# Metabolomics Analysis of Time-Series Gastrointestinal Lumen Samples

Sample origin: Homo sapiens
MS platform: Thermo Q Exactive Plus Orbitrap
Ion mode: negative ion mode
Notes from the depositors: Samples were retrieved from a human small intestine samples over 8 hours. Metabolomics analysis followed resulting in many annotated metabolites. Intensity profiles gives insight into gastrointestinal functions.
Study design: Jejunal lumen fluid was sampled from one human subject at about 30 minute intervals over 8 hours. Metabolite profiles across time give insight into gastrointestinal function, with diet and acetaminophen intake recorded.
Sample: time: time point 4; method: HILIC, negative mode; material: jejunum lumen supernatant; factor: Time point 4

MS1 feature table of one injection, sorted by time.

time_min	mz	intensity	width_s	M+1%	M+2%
6.94	223.899	1.6e5	4	-	-
6.94	181.836	1.4e5	2	-	-
6.94	179.839	1.4e5	3	-	-
6.94	357.213	1.3e5	2	-	-
6.94	176.835	9.9e4	3	-	-
6.94	150.885	9.6e4	4	-	-
6.94	215.867	8.6e4	3	-	-
6.94	94.923	6.6e5	2	-	-
6.94	131.033	1.0e5	4	-	-
6.96	132.866	5.1e5	4	-	-
6.96	263.888	1.5e5	5	-	-
6.96	297.868	1.4e5	5	-	-
6.97	291.086	3.3e5	3	12	29
6.97	261.040	2.4e5	2	12	36
6.97	124.990	1.8e5	1	-	-
6.97	144.922	1.0e5	4	-	-
6.97	239.058	9.0e4	3	-	-
6.98	182.031	6.7e5	7	6	-
6.98	214.995	3.9e5	8	-	-
6.98	100.932	3.9e5	6	-	-
6.98	211.132	3.8e5	2	12	-
6.98	342.166	1.9e5	3	14	-
6.98	87.007	1.7e5	3	-	-
6.98	210.125	1.0e5	3	-	-
6.98	271.069	9.6e4	3	-	-
6.98	441.115	9.3e4	4	21	30
6.99	334.116	2.6e5	2	17	32
6.99	112.984	2.2e5	7	-	-
6.99	82.953	1.7e5	4	-	-
6.99	298.140	1.5e5	2	19	-
6.99	173.008	1.5e5	8	11	-
6.99	216.992	1.4e5	8	-	-
6.99	286.114	1.1e5	2	42	-
6.99	229.936	9.2e4	4	-	-
6.99	336.169	9.1e4	2	-	-
7.00	115.919	1.6e5	5	-	-
7.00	161.008	1.5e5	8	-	-
7.00	187.940	5.2e5	5	-	-
7.00	116.927	3.6e5	8	-	-
7.00	357.213	2.2e5	2	-	-
7.00	232.930	1.6e5	7	22	-
7.00	61.987	1.5e5	4	-	-
7.00	393.190	1.4e5	3	15	33
7.00	309.085	9.7e4	4	-	-
7.01	329.063	6.7e5	2	13	30
7.01	172.120	5.1e5	3	9	-
7.01	366.179	4.4e5	2	-	-
7.01	344.218	2.3e5	2	-	-
7.01	161.044	2.0e5	8	9	-
7.01	278.054	1.8e5	2	-	-
7.01	269.054	1.4e5	3	-	-
7.01	368.176	1.4e5	2	-	-
7.01	102.955	9.1e4	3	-	-
7.01	173.003	8.6e4	8	-	-
7.02	108.900	1.8e5	2	-	-
7.02	242.077	1.6e5	3	7	-
7.02	208.933	1.6e5	4	-	-
7.02	142.997	1.5e5	4	-	-
7.02	110.897	1.2e5	2	-	-
7.03	112.984	3.4e5	3	2	-
7.03	118.929	2.1e5	2	-	-
7.03	293.087	2.1e5	2	11	-
7.03	248.032	1.5e5	2	10	-
7.03	339.092	1.4e5	2	11	-
7.03	233.077	9.2e4	2	-	-
7.03	172.956	9.0e4	2	-	-
7.05	75.007	1.4e5	13	-	-
7.06	296.881	6.4e5	7	-	-
7.06	380.842	4.5e5	6	6	-
7.06	212.920	1.8e5	7	-	-
7.06	466.801	9.4e4	6	-	-
7.07	464.803	2.6e5	6	-	-
7.07	548.765	2.1e5	5	9	45
7.07	632.726	1.1e5	4	-	-
7.07	298.879	1.2e5	7	7	8
7.07	65.013	9.1e4	3	3	-
7.07	130.956	5.3e5	4	3	-
7.07	382.840	1.2e5	6	-	-
7.12	214.047	3.8e5	2	9	9
7.12	247.111	3.3e5	3	9	4
7.12	118.929	9.7e4	2	-	-
7.12	116.024	8.4e4	2	-	-
7.12	99.007	1.5e5	1	-	-
7.12	293.150	9.0e4	2	15	-
7.13	75.007	1.8e5	1	-	-
7.13	282.155	1.4e5	2	12	-
7.14	140.149	3.8e5	3	7	-
7.14	97.028	2.3e5	1	5	-
7.14	118.929	1.5e5	1	-	-
7.14	243.061	1.3e5	3	10	-
7.14	368.155	8.8e4	3	13	-
7.14	130.956	2.0e5	3	-	-
7.14	283.066	3.0e5	3	12	3
7.14	132.866	1.3e5	2	-	-
7.15	219.050	2.7e5	3	10	-
7.15	97.028	2.5e5	2	5	-
7.15	100.932	2.1e5	3	-	-
7.15	99.007	2.0e5	4	4	-
7.16	115.919	1.2e5	3	-	-
7.16	118.929	1.7e5	5	-	-
7.17	61.987	1.1e5	3	-	-
7.17	160.060	9.5e4	4	-	-
7.18	187.036	4.7e5	4	5	32
7.18	129.018	3.3e5	2	-	-
7.19	61.987	1.7e5	1	-	-
7.19	142.997	1.2e5	4	7	-
7.20	403.201	9.0e4	2	25	-
7.20	129.018	4.6e5	1	-	-
7.21	132.866	4.0e5	4	-	-
7.21	352.103	3.8e5	12	16	3
7.21	142.997	1.3e5	4	-	-
7.21	541.264	1.3e5	2	30	-
7.21	116.927	3.4e5	3	-	-
7.22	87.007	1.8e5	3	-	-
7.22	293.150	8.5e4	2	19	-
7.23	102.955	1.4e5	3	-	-
7.24	134.864	3.1e5	22	-	-
7.24	61.987	2.3e5	1	-	-
7.24	136.862	1.2e5	23	-	-
7.24	286.176	1.0e5	2	14	-
7.24	214.995	2.7e5	15	7	-
7.25	102.955	1.4e5	2	-	-
7.25	226.995	5.4e5	14	-	-
7.25	132.866	4.2e5	3	-	-
7.26	228.992	1.7e5	14	-	-
7.26	110.023	8.9e4	4	-	-
7.26	216.992	8.9e4	15	-	-
7.27	129.018	4.6e5	6	-	-
7.27	160.840	2.8e5	5	-	-
7.27	162.838	2.8e5	6	3	31
7.27	115.919	2.7e5	9	-	-
7.27	227.139	2.3e5	9	14	-
7.27	82.953	1.3e5	16	-	-
7.27	327.651	1.0e5	2	41	-
7.27	170.832	1.0e5	7	-	-
7.28	161.008	1.1e5	16	7	-
7.28	335.061	1.1e5	24	15	-
7.29	116.927	5.2e5	5	-	-
7.29	130.086	2.5e5	2	-	-
7.29	331.079	8.4e4	6	13	32
7.30	367.102	1.7e5	13	20	-
7.30	215.055	1.5e5	3	9	-
7.31	187.940	6.0e5	9	-	-
7.31	539.250	1.4e5	2	33	-
7.31	173.008	1.0e5	16	-	-
7.31	191.018	5.8e5	18	-	-
7.31	172.956	5.0e5	17	-	-
7.31	129.018	5.0e5	3	6	-
7.31	261.061	2.9e5	4	10	-
7.31	87.007	2.0e5	6	-	-
7.31	161.044	2.0e5	16	-	-
7.31	142.997	1.3e5	3	-	-
7.31	229.936	1.0e5	9	-	-
7.31	100.932	4.3e5	12	-	-
7.31	256.058	2.2e5	6	7	33
7.31	218.962	1.3e5	16	-	-
7.31	94.979	9.0e4	38	-	-
7.33	61.987	2.6e5	1	-	-
7.33	208.933	6.1e5	13	-	-
7.33	210.930	2.4e5	14	-	-
7.33	102.955	1.7e5	3	-	-
7.33	142.997	1.2e5	2	8	-
7.33	191.055	1.1e5	22	-	-
7.33	335.052	1.1e5	3	16	44
7.33	140.149	1.0e5	3	-	-
7.33	353.087	6.4e5	26	17	-
7.33	116.927	5.6e5	3	-	-
7.33	245.066	1.3e5	14	10	-
7.34	223.025	9.1e4	14	22	-
7.34	282.083	1.2e5	2	10	-
7.36	129.018	3.8e5	7	-	-
7.36	115.919	2.4e5	6	-	-
7.37	102.955	1.8e5	3	-	-
7.37	511.108	1.2e5	2	24	-
7.37	116.927	5.4e5	4	-	-
7.39	222.097	3.6e5	3	10	-
7.39	268.103	8.7e4	3	-	-
7.39	247.111	8.5e4	3	-	-
7.39	235.108	2.1e5	2	15	-
7.39	271.081	8.4e4	3	14	-
7.40	189.039	5.2e5	4	8	-
7.40	279.134	3.0e5	2	16	-
7.40	98.970	1.2e5	15	-	-
7.42	71.012	1.1e5	3	-	-
7.43	216.017	1.9e5	14	-	-
7.43	87.007	1.8e5	1	-	-
7.43	190.927	1.1e5	13	-	-
7.43	115.919	2.1e5	2	-	-
7.44	61.987	2.9e5	1	-	-
7.44	102.955	1.8e5	5	-	-
7.44	116.024	1.1e5	21	8	-
7.44	115.919	2.3e5	20	-	-
7.44	101.023	1.3e5	3	-	-
7.45	113.023	2.5e5	3	-	-
7.46	132.866	3.7e5	3	-	-
7.47	75.007	2.0e5	1	-	-
7.47	82.953	1.2e5	1	-	-
7.47	87.007	2.1e5	1	-	-
7.47	294.093	1.4e5	2	33	-
7.48	350.171	1.8e5	2	17	-
